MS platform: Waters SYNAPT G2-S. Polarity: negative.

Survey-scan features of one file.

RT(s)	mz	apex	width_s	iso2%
119	218.997	4.7e3	4	-
119	485.081	3.8e3	3	-
119	395.030	3.7e3	4	-
119	249.008	2.6e3	6	-
119	215.002	2.6e3	4	-
119	176.986	2.1e3	6	-
119	333.120	1.9e3	7	-
119	234.079	1.7e3	4	-
119	302.071	1.2e3	3	-
119	289.039	9.7e2	16	-
119	363.130	5.8e2	13	-
120	355.068	4.7e3	11	-
120	244.977	4.0e3	7	-
120	149.027	2.2e3	3	-
120	276.092	2.2e3	4	-
120	259.073	2.0e3	7	-
120	193.035	1.9e3	5	-
120	419.194	1.8e3	6	-
120	165.019	1.7e3	7	-
120	429.104	1.7e3	8	-
120	289.003	1.5e3	11	-
120	128.035	1.3e3	6	-
120	607.134	8.7e2	6	-
120	433.173	7.8e2	5	-
121	301.057	3.1e3	5	-
121	309.011	3.1e3	7	-
121	200.987	2.8e3	5	-
121	361.114	2.6e3	7	-
121	417.177	2.4e3	5	-
121	337.151	2.3e3	5	-
121	191.020	2.3e3	10	-
121	261.089	1.9e3	5	-
121	343.104	1.9e3	7	-
121	162.023	1.8e3	6	-
121	195.030	1.8e3	7	-
121	357.083	1.7e3	4	-
121	288.092	1.7e3	8	-
121	209.030	1.7e3	5	-
121	121.029	1.5e3	5	-
121	150.056	1.3e3	5	-
121	215.092	1.1e3	8	-
121	348.113	8.5e2	8	-
121	287.151	8.3e2	10	-
121	161.024	7.6e2	5	-
121	392.139	5.8e2	19	-
121	385.079	5.7e2	8	-
121	231.088	5.2e2	8	-
123	222.077	3.6e3	5	-
123	199.007	2.1e3	6	-
123	389.182	2.1e3	8	-
123	313.057	1.6e3	9	-
123	355.106	1.4e3	9	-
123	252.088	1.4e3	6	-
123	178.984	1.2e3	4	-
123	220.064	1.2e3	4	-
123	431.157	9.6e2	11	-
123	219.124	7.3e2	8	-
123	122.037	4.1e2	12	-
124	133.029	3.6e3	4	-
124	329.089	3.3e3	5	-
124	149.061	3.1e3	8	-
124	307.086	2.8e3	5	-
124	445.079	1.1e3	5	-
124	209.046	9.3e2	8	-
125	365.147	4.9e3	5	-
125	511.057	3.6e3	3	-
125	293.016	3.6e3	5	-
125	195.066	3.2e3	4	-
125	338.079	2.8e3	3	-
125	229.018	2.6e3	6	-
125	457.184	2.3e3	9	-
125	190.054	1.9e3	5	-
125	623.128	1.5e3	7	-
125	253.073	1.4e3	6	-
125	290.035	1.4e3	8	-
125	256.977	1.3e3	7	-
125	177.019	1.3e3	7	-
125	335.025	1.0e3	4	-
125	159.032	7.6e2	5	-
125	291.056	5.0e2	12	-
126	291.019	3.5e3	4	-
126	387.132	3.0e3	4	-
126	191.035	2.9e3	4	-
126	269.046	2.6e3	5	-
126	365.019	1.2e3	4	-
126	332.081	1.1e3	5	-
126	349.004	7.6e2	11	-
126	188.038	5.8e2	4	-
126	131.036	4.1e2	7	-
127	162.056	4.7e3	4	-
127	249.097	3.5e3	5	-
127	383.099	2.0e3	7	-
127	223.064	1.7e3	4	-
127	264.985	1.6e3	9	-
127	260.025	1.5e3	3	-
127	589.125	7.3e2	7	-
127	211.027	6.1e2	6	-
127	258.135	5.5e2	7	-
128	245.515	5.0e3	3	-
128	137.061	3.5e3	5	-
128	266.995	3.0e3	5	-
128	315.019	2.7e3	4	-
128	167.035	2.4e3	4	-
128	633.189	1.9e3	6	-
128	703.207	9.8e2	8	-
128	311.073	8.2e2	11	-
129	153.019	4.5e3	4	-
129	245.228	3.1e3	4	-
129	594.153	1.5e3	6	-
129	679.136	1.3e3	4	-
129	299.023	1.2e3	3	-
129	435.129	1.0e3	3	-
129	735.179	7.0e2	5	-
129	486.018	4.6e2	4	-
130	405.214	3.3e3	4	-
130	561.142	2.5e3	5	-
130	317.035	2.0e3	8	-
130	176.017	1.8e3	4	-
130	241.120	1.7e3	5	-
130	231.034	1.4e3	4	-
130	212.399	1.3e3	5	-
130	334.097	1.2e3	8	-
130	276.985	7.8e2	6	-
130	259.119	5.1e2	13	-
131	281.115	4.8e3	5	-
131	457.182	3.0e3	3	-
131	375.131	2.6e3	5	-
131	495.979	2.5e3	6	-
131	279.001	2.4e3	6	-
131	290.107	2.2e3	5	-
131	462.969	1.8e3	5	-
131	467.124	1.5e3	4	-
131	458.024	1.2e3	7	-
131	687.145	1.1e3	6	-
131	291.959	8.3e2	5	-
131	720.160	6.8e2	7	-
131	212.449	6.8e2	8	-
131	339.055	5.5e2	4	-
132	230.104	2.9e3	4	-
132	339.112	2.1e3	5	-
132	709.110	1.6e3	7	-
132	385.115	1.2e3	6	-
132	348.131	1.2e3	7	-
132	284.025	8.8e2	5	-
134	307.086	4.7e3	4	-
134	463.089	4.4e3	7	-
134	676.100	3.3e3	5	-
134	270.008	3.2e3	5	-
134	521.110	2.4e3	4	-
134	336.113	1.4e3	7	-
134	563.142	1.3e3	7	-
134	345.119	1.2e3	9	-
134	662.120	1.1e3	5	-
134	320.118	1.1e3	11	-
134	554.098	1.1e3	8	-
134	304.086	9.1e2	10	-
134	226.018	8.4e2	5	-
134	630.190	6.3e2	6	-
134	218.013	6.1e2	16	-
134	647.200	3.9e2	14	-
135	193.035	4.1e3	5	-
135	340.094	3.9e3	3	-
135	377.146	1.8e3	9	-
135	176.028	1.6e3	8	-
135	403.162	1.3e3	4	-
135	279.103	1.1e3	11	-
135	150.032	8.8e2	6	-
135	262.076	8.3e2	4	-
135	645.190	8.2e2	6	-
135	305.033	4.2e2	4	-
136	352.099	2.9e3	4	-
136	327.110	2.7e3	4	-
136	289.003	9.5e2	11	-
136	230.013	8.9e2	14	-
136	103.003	7.6e2	6	-
136	499.096	5.0e2	6	-
136	418.180	4.9e2	11	-
136	171.103	4.5e2	4	-
137	335.133	3.4e3	4	-
137	500.134	3.1e3	4	-
137	566.249	1.8e3	5	-
137	343.103	1.6e3	5	-
137	261.125	1.4e3	4	-
137	482.171	1.0e3	6	-
137	334.134	1.0e3	6	-
137	277.003	9.3e2	7	-
137	433.173	9.1e2	6	-
137	288.091	7.0e2	8	-
137	124.040	6.8e2	4	-
137	344.183	6.6e2	6	-
137	300.055	6.2e2	9	-
137	568.116	6.0e2	9	-
137	264.091	5.6e2	8	-
137	229.120	4.6e2	5	-
137	267.997	3.7e2	11	-
138	254.104	4.7e3	3	-
138	245.078	3.5e3	5	-
138	488.125	2.8e3	3	-
138	413.092	1.7e3	4	-
138	445.077	9.5e2	4	-
